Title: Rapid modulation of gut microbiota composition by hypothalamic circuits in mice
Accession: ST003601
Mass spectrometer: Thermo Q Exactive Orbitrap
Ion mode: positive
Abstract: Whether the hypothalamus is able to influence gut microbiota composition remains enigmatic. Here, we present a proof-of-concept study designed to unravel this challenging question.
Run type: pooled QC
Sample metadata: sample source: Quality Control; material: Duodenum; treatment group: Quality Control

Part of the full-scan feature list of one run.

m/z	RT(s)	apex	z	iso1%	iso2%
208.1192	1664	1.1e5	-	-	-
180.1018	1664	1.0e5	-	-	-
210.1124	1664	7.1e4	-	-	-
217.1546	1664	6.6e4	-	-	-
231.1701	1664	4.9e4	-	-	-
249.8439	1664	4.9e4	-	-	-
292.2263	1664	4.9e4	-	-	-
247.8469	1664	4.7e4	-	-	-
190.1073	1664	4.2e4	-	-	-
380.3265	1664	3.8e4	-	-	-
74.0965	1667	9.5e5	-	-	-
114.0623	1667	1.2e5	-	-	-
114.0551	1667	8.5e4	-	-	-
95.0635	1667	6.2e4	-	-	-
108.0682	1671	6.1e5	-	-	-
82.0481	1674	8.7e5	-	-	-
60.0811	1674	3.8e5	-	-	-
377.3240	1674	1.0e5	-	-	-
81.0252	1674	6.0e4	-	-	-
220.9774	1674	4.7e4	-	-	-
84.0807	1677	1.9e6	-	-	-
232.9115	1677	8.8e4	-	-	-
60.0447	1680	4.9e5	-	-	-
114.0988	1684	5.1e4	-	-	-
138.0550	1684	4.3e4	-	-	-
105.0423	1690	1.6e6	-	-	-
83.0805	1690	3.1e5	-	-	-
168.1131	1690	3.9e4	-	-	-
81.0643	1693	6.2e4	-	-	-
196.9097	1693	4.9e4	-	-	-
74.0965	1696	8.1e5	-	-	-
83.0812	1699	1.9e5	-	-	-
110.0600	1703	6.4e4	-	-	-
114.0336	1703	4.3e4	-	-	-
64.0160	1706	1.5e6	-	-	-
104.0706	1709	8.8e5	-	-	-
83.0804	1709	2.6e5	-	-	-
130.0863	1712	1.8e6	-	-	-
107.9668	1712	1.1e6	-	-	-
74.0965	1712	7.7e5	-	-	-
60.0447	1712	6.7e5	-	-	-
76.0394	1712	6.7e5	-	-	-
83.0579	1712	6.6e5	1	5	-
72.0809	1712	6.5e5	-	-	-
186.9299	1712	1.0e5	-	-	-
225.9594	1712	9.8e4	-	-	-
212.1392	1712	4.0e4	-	-	-
61.0399	1716	5.3e5	-	-	-
184.9330	1716	1.7e5	-	-	-
105.0423	1722	1.2e6	-	-	-
83.0395	1722	2.5e5	-	-	-
82.0526	1722	7.0e4	-	-	-
198.9067	1722	4.9e4	-	-	-
74.0601	1725	3.6e5	-	-	-
114.0701	1735	9.9e4	-	-	-
127.0502	1735	5.3e4	-	-	-
83.0727	1735	4.1e4	-	-	-
83.0401	1738	3.7e5	-	-	-
102.0913	1741	9.8e5	1	7	-
82.0481	1741	7.6e5	1	14	-
72.0808	1741	5.9e5	-	-	-
79.9898	1741	4.2e5	-	-	-
60.0811	1741	3.6e5	-	-	-
130.0499	1744	3.2e5	-	-	-
154.0611	1744	4.5e4	-	-	-
331.2835	1744	3.8e4	-	-	-
83.0824	1751	1.3e5	-	-	-
84.0574	1754	1.1e6	-	-	-
74.0965	1754	8.1e5	-	-	-
60.0447	1754	7.8e5	1	3	-
108.0682	1754	6.6e5	-	-	-
758.5688	1754	8.3e4	1	48	-
83.0488	1754	7.3e4	-	-	-
113.0345	1754	6.6e4	-	-	-
227.9564	1754	6.4e4	-	-	-
83.0718	1754	4.8e4	-	-	-
114.0987	1754	4.4e4	-	-	-
116.0706	1757	1.9e6	-	-	-
72.0808	1757	7.0e5	-	-	-
115.0695	1757	6.8e5	-	-	-
76.0394	1757	6.2e5	-	-	-
61.0399	1757	5.9e5	-	-	-
85.0841	1757	2.5e5	-	-	-
114.0623	1757	1.1e5	-	-	-
369.3510	1757	8.7e4	1	37	-
280.2631	1757	7.0e4	-	-	-
256.2633	1757	6.3e4	-	-	-
786.5996	1757	6.1e4	-	-	-
110.0599	1757	5.0e4	-	-	-
140.0706	1757	4.3e4	-	-	-
114.0334	1757	3.8e4	-	-	-
88.0757	1760	5.1e5	-	-	-
355.2835	1760	4.7e4	-	-	-
156.0654	1760	3.9e4	-	-	-
83.0407	1767	2.7e5	-	-	-
82.0527	1767	8.3e4	-	-	-
782.5668	1767	4.3e4	-	-	-
83.0811	1773	2.2e5	-	-	-
84.0432	1780	7.6e4	-	-	-
82.0481	1786	6.8e5	-	-	-
105.0424	1792	9.1e5	-	-	-
84.0574	1792	5.4e5	-	-	-
114.0620	1792	9.0e4	-	-	-
81.0643	1792	5.4e4	-	-	-
76.0394	1796	5.6e5	-	-	-
79.9898	1796	4.4e5	-	-	-
96.0637	1796	4.0e5	-	-	-
83.0683	1796	5.6e4	-	-	-
88.0757	1799	5.3e5	-	-	-
114.0704	1799	8.6e4	-	-	-
130.1590	1802	6.6e5	-	-	-
74.0601	1802	3.0e5	-	-	-
88.0757	1818	4.6e5	-	-	-
82.0527	1821	8.3e4	-	-	-
66.0340	1825	1.7e5	-	-	-
116.0706	1828	1.9e6	-	-	-
84.0807	1828	1.6e6	-	-	-
130.1590	1828	8.0e5	-	-	-
79.9898	1828	4.5e5	-	-	-
72.0809	1841	7.7e5	-	-	-
88.0757	1841	5.3e5	-	-	-
60.0811	1841	3.6e5	-	-	-
114.0621	1841	8.7e4	-	-	-
146.9803	1844	9.5e5	-	-	-
83.0810	1844	1.7e5	-	-	-
84.0662	1844	6.7e4	-	-	-
74.0965	1854	8.2e5	-	-	-
72.0809	1854	7.7e5	-	-	-
88.0757	1854	5.5e5	-	-	-
79.9898	1854	4.7e5	-	-	-
96.0637	1854	4.3e5	-	-	-
74.0601	1854	2.8e5	-	-	-
154.0610	1854	5.3e4	-	-	-
130.1590	1857	8.3e5	-	-	-
82.0527	1857	7.9e4	-	-	-
90.0942	1857	3.9e4	-	-	-
108.0682	1864	5.9e5	-	-	-
81.0423	1870	1.1e5	-	-	-
83.0804	1874	2.0e5	-	-	-
82.0481	1880	7.2e5	-	-	-
130.1590	1883	8.9e5	-	-	-
96.0637	1883	4.3e5	-	-	-
81.0428	1886	8.3e4	-	-	-
74.0965	1899	8.3e5	-	-	-
84.0574	1899	5.4e5	-	-	-
79.9898	1899	5.0e5	-	-	-
98.0600	1929	3.3e5	-	-	-
83.0392	1929	6.6e4	-	-	-
82.0481	1932	7.2e5	-	-	-
104.0706	1932	6.9e5	-	-	-
123.0553	1932	5.5e5	-	-	-
108.0682	1932	5.5e5	-	-	-
76.0394	1932	5.2e5	-	-	-
83.0403	1945	1.9e5	-	-	-
114.0695	1945	6.4e4	-	-	-
96.0637	1951	4.4e5	-	-	-
60.0811	1951	3.8e5	-	-	-
105.0425	1955	1.1e6	-	-	-
137.0458	1955	9.2e5	-	-	-
108.0682	1955	6.2e5	-	-	-
123.0553	1955	5.1e5	-	-	-
115.0696	1955	4.9e5	-	-	-
83.0579	1955	3.8e5	-	-	-
61.0399	1955	2.9e5	-	-	-
74.0601	1955	2.7e5	-	-	-
83.0803	1955	1.9e5	-	-	-
84.0574	1958	4.9e5	-	-	-
